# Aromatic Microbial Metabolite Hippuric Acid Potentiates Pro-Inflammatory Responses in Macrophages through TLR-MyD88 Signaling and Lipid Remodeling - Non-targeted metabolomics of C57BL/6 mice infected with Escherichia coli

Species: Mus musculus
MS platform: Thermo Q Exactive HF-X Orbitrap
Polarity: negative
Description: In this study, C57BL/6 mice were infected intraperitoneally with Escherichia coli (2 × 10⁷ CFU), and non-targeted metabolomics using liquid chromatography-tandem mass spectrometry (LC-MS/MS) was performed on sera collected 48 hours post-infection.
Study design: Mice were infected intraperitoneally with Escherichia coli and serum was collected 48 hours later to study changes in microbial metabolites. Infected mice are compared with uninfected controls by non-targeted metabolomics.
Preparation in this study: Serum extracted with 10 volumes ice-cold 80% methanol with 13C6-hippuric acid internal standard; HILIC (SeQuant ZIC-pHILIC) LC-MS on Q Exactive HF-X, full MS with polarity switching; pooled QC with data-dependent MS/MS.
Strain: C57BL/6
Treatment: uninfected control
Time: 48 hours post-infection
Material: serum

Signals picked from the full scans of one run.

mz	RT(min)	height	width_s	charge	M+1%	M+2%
76.970	19.42	4.8e5	20	-	-	-
93.035	19.43	4.0e6	5	-	-	-
138.020	19.45	2.7e6	20	-	-	-
91.022	19.45	2.0e6	16	-	-	-
232.925	19.45	2.7e5	52	-	-	-
172.958	19.47	2.1e6	14	-	-	-
122.968	19.47	3.9e5	145	-	-	-
171.139	19.49	8.6e5	22	-	-	-
144.975	19.51	4.0e5	8	-	-	-
143.916	19.55	1.8e6	5	-	-	-
141.011	19.55	3.6e5	13	1	8	25
96.970	19.57	9.8e5	47	-	-	-
93.035	19.59	4.4e6	8	-	-	-
351.312	19.61	2.9e5	45	-	-	-
138.020	19.63	2.7e6	13	-	-	-
91.022	19.65	2.2e6	30	-	-	-
101.061	19.65	1.2e6	39	-	-	-
75.009	19.65	3.7e5	23	-	-	-
87.045	19.69	8.9e5	35	-	-	-
94.993	19.69	3.0e5	8	-	-	-
76.970	19.72	5.9e5	17	-	-	-
172.958	19.74	1.4e6	9	-	-	-
128.035	19.78	3.2e5	35	1	8	-
219.176	19.80	3.1e6	38	-	-	-
138.020	19.80	2.8e6	3	-	-	-
157.123	19.80	1.8e6	55	-	-	-
121.030	19.80	1.4e6	36	-	-	-
101.061	19.80	1.3e6	9	-	-	-
87.045	19.80	9.3e5	7	-	-	-
95.980	19.80	5.1e5	76	-	-	-
115.076	19.82	1.5e6	29	-	-	-
135.945	19.82	4.3e5	120	-	-	-
93.035	19.84	4.3e6	8	-	-	-
172.958	19.86	1.3e6	5	-	-	-
171.139	19.86	9.9e5	23	-	-	-
76.970	19.86	5.5e5	53	-	-	-
116.929	19.88	3.8e6	10	-	-	-
101.061	19.88	1.3e6	12	-	-	-
87.045	19.88	9.9e5	7	-	-	-
172.958	19.94	1.3e6	8	-	-	-
138.020	19.98	2.8e6	10	-	-	-
115.076	19.98	1.5e6	6	-	-	-
84.009	19.99	1.7e6	8	-	-	-
112.986	19.99	1.1e6	32	-	-	-
143.108	20.01	1.9e6	49	-	-	-
87.045	20.01	9.8e5	6	-	-	-
116.929	20.03	3.6e6	26	-	-	-
101.061	20.09	1.3e6	6	-	-	-
172.958	20.09	1.2e6	5	-	-	-
85.030	20.13	3.2e5	63	-	-	-
138.020	20.15	2.8e6	14	-	-	-
172.958	20.15	1.2e6	9	-	-	-
100.986	20.21	6.7e5	22	-	-	-
93.035	20.23	4.1e6	17	-	-	-
91.022	20.25	2.2e6	17	-	-	-
75.009	20.27	1.3e6	39	-	-	-
116.929	20.28	2.6e6	6	-	-	-
172.958	20.30	1.1e6	10	-	-	-
91.022	20.34	2.1e6	12	-	-	-
143.108	20.34	2.0e6	23	-	-	-
157.123	20.34	1.8e6	30	-	-	-
84.009	20.34	1.6e6	23	-	-	-
115.076	20.34	1.6e6	26	-	-	-
96.970	20.34	8.9e5	38	-	-	-
144.975	20.34	3.5e5	9	-	-	-
93.035	20.36	4.3e6	8	-	-	-
219.176	20.36	3.3e6	23	-	-	-
112.986	20.36	1.4e6	23	-	-	-
227.202	20.36	9.2e5	55	-	-	-
138.020	20.38	2.8e6	5	-	-	-
101.061	20.46	1.5e6	26	-	-	-
112.986	20.48	1.6e6	7	-	-	-
138.020	20.50	2.8e6	6	-	-	-
86.000	20.50	4.3e5	42	-	-	-
219.176	20.52	3.2e6	7	-	-	-
91.022	20.52	2.1e6	9	-	-	-
143.108	20.52	2.0e6	7	-	-	-
115.076	20.52	1.6e6	7	-	-	-
84.009	20.52	1.6e6	7	-	-	-
121.029	20.52	1.5e6	7	-	-	-
87.045	20.52	1.1e6	30	-	-	-
93.035	20.58	4.5e6	9	-	-	-
96.970	20.58	8.4e5	59	-	-	-
115.076	20.59	1.6e6	7	-	-	-
89.024	20.59	7.1e5	55	-	-	-
219.176	20.63	3.1e6	9	-	-	-
91.022	20.65	2.2e6	9	-	-	-
121.029	20.65	1.5e6	9	-	-	-
85.030	20.69	3.9e5	23	-	-	-
116.929	20.73	1.9e6	14	-	-	-
121.029	20.73	1.5e6	5	-	-	-
163.113	20.73	8.8e5	25	-	-	-
219.176	20.75	3.1e6	5	-	-	-
101.061	20.75	1.4e6	14	-	-	-
143.108	20.81	2.3e6	22	-	-	-
101.061	20.81	1.5e6	12	-	-	-
129.092	20.81	8.1e5	92	-	-	-
93.035	20.83	4.9e6	12	-	-	-
219.176	20.83	3.1e6	13	-	-	-
91.022	20.83	2.3e6	14	-	-	-
